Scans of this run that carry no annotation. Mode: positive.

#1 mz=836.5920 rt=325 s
# WEAK (below 10%)
818.5982
# STRONG (above 10% of base peak)
184.0731 778.5429 836.5889

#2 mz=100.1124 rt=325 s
# WEAK (below 10%)
53.0428
# STRONG (above 10% of base peak)
55.0580 83.0877 100.1145

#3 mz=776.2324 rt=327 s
# WEAK (below 10%)
147.0654 207.0325 223.0631 297.0815 389.1129 415.0362 519.1371
# STRONG (above 10% of base peak)
266.9991 281.0514 341.0182 355.0703 371.1017 429.0886 445.1206 503.1079 741.1940 776.2326

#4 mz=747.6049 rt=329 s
# WEAK (below 10%)
729.5911
# STRONG (above 10% of base peak)
184.0732 689.5601 747.6011

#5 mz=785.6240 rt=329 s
# WEAK (below 10%)
185.0781 310.3145 626.5306 767.5817 768.5588
# STRONG (above 10% of base peak)
184.0737 727.5780 767.5520

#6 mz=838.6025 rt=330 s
# WEAK (below 10%)
753.5299
# STRONG (above 10% of base peak)
184.0737 780.5530 838.6078

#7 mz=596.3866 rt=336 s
# WEAK (below 10%)
100.1120 327.0817 383.1441 429.0947 491.3934
# STRONG (above 10% of base peak)
439.2050 495.2610 495.2779 551.3134 551.3347 596.3834

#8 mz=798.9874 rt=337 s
# WEAK (below 10%)
125.0002
# STRONG (above 10% of base peak)
184.0721 219.1779 391.2759 780.5709

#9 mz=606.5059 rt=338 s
# WEAK (below 10%)
100.1123 165.0904 177.0891 233.1496 401.3784 405.3684
# STRONG (above 10% of base peak)
429.3718 489.3931

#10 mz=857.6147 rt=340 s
# WEAK (below 10%)
186.0859 559.3012 579.5172 580.5123 695.3981 719.4664 779.5409 791.5546 797.4864 799.5504
# STRONG (above 10% of base peak)
74.0981 184.0735 185.0743 476.3206 502.3339 578.5302 579.5402 580.5301 632.4125 756.5518 757.5585 758.5504 758.5779 778.5324 813.5081 813.5370 839.6254 840.5733

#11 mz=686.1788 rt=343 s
# WEAK (below 10%)
207.0296 223.0651 265.0178 297.0728 373.0712 429.0879 429.1017 445.1169
# STRONG (above 10% of base peak)
266.9997 281.0519 341.0203 355.0713 371.1057 445.1316 686.1830

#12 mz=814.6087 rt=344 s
# STRONG (above 10% of base peak)
184.0731 756.5547 814.6093

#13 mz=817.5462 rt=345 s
# WEAK (below 10%)
179.1057 184.0740 235.1654 459.2033 519.2570 576.2810 632.3153 744.4417 744.4669 757.4963 757.5138 758.5844 759.5864 800.5355
# STRONG (above 10% of base peak)
219.1750 688.4017 759.5668 817.5381

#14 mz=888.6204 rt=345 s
# WEAK (below 10%)
611.5542
# STRONG (above 10% of base peak)
184.0738 830.5688 888.6290

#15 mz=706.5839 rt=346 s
# WEAK (below 10%)
187.0813 688.5752
# STRONG (above 10% of base peak)
184.0739 185.0765 186.0778 706.5862

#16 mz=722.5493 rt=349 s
# WEAK (below 10%)
86.1017 184.0751 280.2696 308.2896 346.0210 462.8062 502.4976 502.5549 520.5132 585.1885 682.4443 682.4875 697.4821 720.2347
# STRONG (above 10% of base peak)
693.0141 722.5496

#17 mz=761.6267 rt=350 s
# STRONG (above 10% of base peak)
184.0736 703.5731

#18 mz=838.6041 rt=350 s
# STRONG (above 10% of base peak)
184.0743 780.5540 838.6055

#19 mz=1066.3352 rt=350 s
# WEAK (below 10%)
542.4924 703.5999
# STRONG (above 10% of base peak)
184.0714 703.5551 703.5711 704.5746 704.5938 725.5323 725.5579 726.5809 1066.3224

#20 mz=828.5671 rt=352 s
# WEAK (below 10%)
146.9831 623.4988 745.5541 770.5568 810.5974 825.9296
# STRONG (above 10% of base peak)
184.0730 645.4838 769.4754

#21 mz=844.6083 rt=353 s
# WEAK (below 10%)
185.0755 264.2753 542.3292 561.2694 619.4202 783.5897 784.4962 784.5833 785.4930 804.5323 805.5431 827.5231
# STRONG (above 10% of base peak)
184.0727 502.4912 661.4259 744.5505 745.5588 756.5509 757.5623 782.5749 783.5639 785.4496 785.5755 786.5860 800.5175 805.5738 806.5542 822.5333

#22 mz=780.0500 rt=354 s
# WEAK (below 10%)
744.6498 778.5412
# STRONG (above 10% of base peak)
184.0730 574.4893 596.4730 720.4618

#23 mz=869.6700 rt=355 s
# WEAK (below 10%)
603.5318 809.5828
# STRONG (above 10% of base peak)
184.0730 782.5687

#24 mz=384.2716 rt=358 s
# WEAK (below 10%)
362.1576
# STRONG (above 10% of base peak)
162.9450 222.0257 262.2520 288.9289 375.2781 384.2742

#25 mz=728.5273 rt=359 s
# WEAK (below 10%)
146.9831 184.0718 478.3327 523.4802 523.5384 544.5101 545.4531 545.5125 668.5031 669.4428 669.5483
# STRONG (above 10% of base peak)
669.4955 728.5273

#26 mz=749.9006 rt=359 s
# STRONG (above 10% of base peak)
184.0695 528.4976

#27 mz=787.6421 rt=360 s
# WEAK (below 10%)
186.0800 659.4274 727.4653 782.5621 785.0349
# STRONG (above 10% of base peak)
184.0729 646.5015 727.5637 728.4706 729.5886

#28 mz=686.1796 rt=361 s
# WEAK (below 10%)
207.0341 341.0183 373.0806
# STRONG (above 10% of base peak)
223.0638 266.9998 281.0518 297.0826 355.0711 371.1018 429.0867 686.1805

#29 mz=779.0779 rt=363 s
# WEAK (below 10%)
185.0782 568.5044 595.4817 692.4838 729.5739 729.6168
# STRONG (above 10% of base peak)
184.0748 732.5536 733.5563 734.5660 751.5742

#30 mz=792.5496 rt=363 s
# WEAK (below 10%)
609.4916 651.5259 733.4820 734.5646 775.5468
# STRONG (above 10% of base peak)
184.0732 603.5348

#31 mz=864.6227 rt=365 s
# STRONG (above 10% of base peak)
184.0739 806.5721 864.6240

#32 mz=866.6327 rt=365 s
# STRONG (above 10% of base peak)
184.0743 807.5757 808.5801 866.6339

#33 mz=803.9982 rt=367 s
# WEAK (below 10%)
125.0006 313.2690 599.5140 758.5570
# STRONG (above 10% of base peak)
184.0734 185.0769 621.4883 745.4766 782.5685 783.5761 784.5848

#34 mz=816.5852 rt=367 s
# WEAK (below 10%)
631.5566 717.6053 783.5843 804.5355 807.5739
# STRONG (above 10% of base peak)
184.0725 758.5682 816.5834

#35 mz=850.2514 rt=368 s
# WEAK (below 10%)
147.0669 207.0332 221.0838 223.0642 267.0004 297.0840 415.0425 503.1064 519.1346 577.1301
# STRONG (above 10% of base peak)
281.0506 341.0178 355.0714 371.1028 429.0879 445.1218 815.2218 850.2509

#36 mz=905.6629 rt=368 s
# WEAK (below 10%)
184.0707 888.5945 905.6689
# STRONG (above 10% of base peak)
627.5483 628.5418 806.5691

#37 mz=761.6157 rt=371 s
# WEAK (below 10%)
124.9995 187.0801 759.1486
# STRONG (above 10% of base peak)
184.0733 185.0765 186.0778

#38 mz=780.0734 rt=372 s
# WEAK (below 10%)
146.9822 185.0768
# STRONG (above 10% of base peak)
184.0721 575.5092 597.4865 721.4756 758.5718 759.5722 760.5600 760.5840

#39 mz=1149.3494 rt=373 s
# WEAK (below 10%)
597.4869 721.4886 722.4710 760.5815 783.5714
# STRONG (above 10% of base peak)
184.0733 758.5680 759.5750 780.5533 781.5539 782.5664 1149.3445

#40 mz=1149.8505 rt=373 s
# WEAK (below 10%)
721.4744 722.4931 723.4836
# STRONG (above 10% of base peak)
184.0737 758.5709 759.5757 760.5701 780.5571 781.5580 782.5643 783.5748 1149.8411

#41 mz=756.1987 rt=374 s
# WEAK (below 10%)
124.9980
# STRONG (above 10% of base peak)
184.0761 185.0689

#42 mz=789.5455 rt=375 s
# WEAK (below 10%)
184.0724 185.0743 526.3275 575.5112 599.5106 604.5334 758.5674
# STRONG (above 10% of base peak)
478.3287 502.3286 789.5486

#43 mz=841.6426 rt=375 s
# STRONG (above 10% of base peak)
184.0719 758.5672 783.5748

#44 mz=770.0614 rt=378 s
# WEAK (below 10%)
184.0731 752.5508
# STRONG (above 10% of base peak)
579.5361 580.5377 581.5415

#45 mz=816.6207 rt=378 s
# STRONG (above 10% of base peak)
184.0736 758.5701

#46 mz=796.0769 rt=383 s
# WEAK (below 10%)
624.4962 747.5006 748.4971
# STRONG (above 10% of base peak)
184.0740 623.5015 784.5832 785.5917 796.0740

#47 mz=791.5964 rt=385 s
# WEAK (below 10%)
551.3413 605.5500 649.5228 784.5977
# STRONG (above 10% of base peak)
184.0734 185.0766 606.5555 650.5233

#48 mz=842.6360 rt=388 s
# STRONG (above 10% of base peak)
184.0733 784.5842 842.6353

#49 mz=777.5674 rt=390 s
# STRONG (above 10% of base peak)
184.0742 185.0839 478.3137 502.3203 528.3558 601.5150 636.5571 719.5849 719.6066 758.5867 766.5580 766.5845 775.0839

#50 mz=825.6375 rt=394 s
# WEAK (below 10%)
724.5282 742.6100 768.5688 818.5865
# STRONG (above 10% of base peak)
184.0730 185.0764 186.0773 601.5182 742.5699 766.5710 767.5763

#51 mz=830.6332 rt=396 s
# WEAK (below 10%)
125.0020 185.0799 227.1261 227.1360 399.2273 399.2442 602.5219 637.4684 647.5092 653.4807 743.5529 743.5881 827.8912
# STRONG (above 10% of base peak)
184.0712 483.3801 647.4916 771.4725 771.4934 772.5818 830.6277

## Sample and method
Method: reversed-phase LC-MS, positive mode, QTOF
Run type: pooled QC
Dataset: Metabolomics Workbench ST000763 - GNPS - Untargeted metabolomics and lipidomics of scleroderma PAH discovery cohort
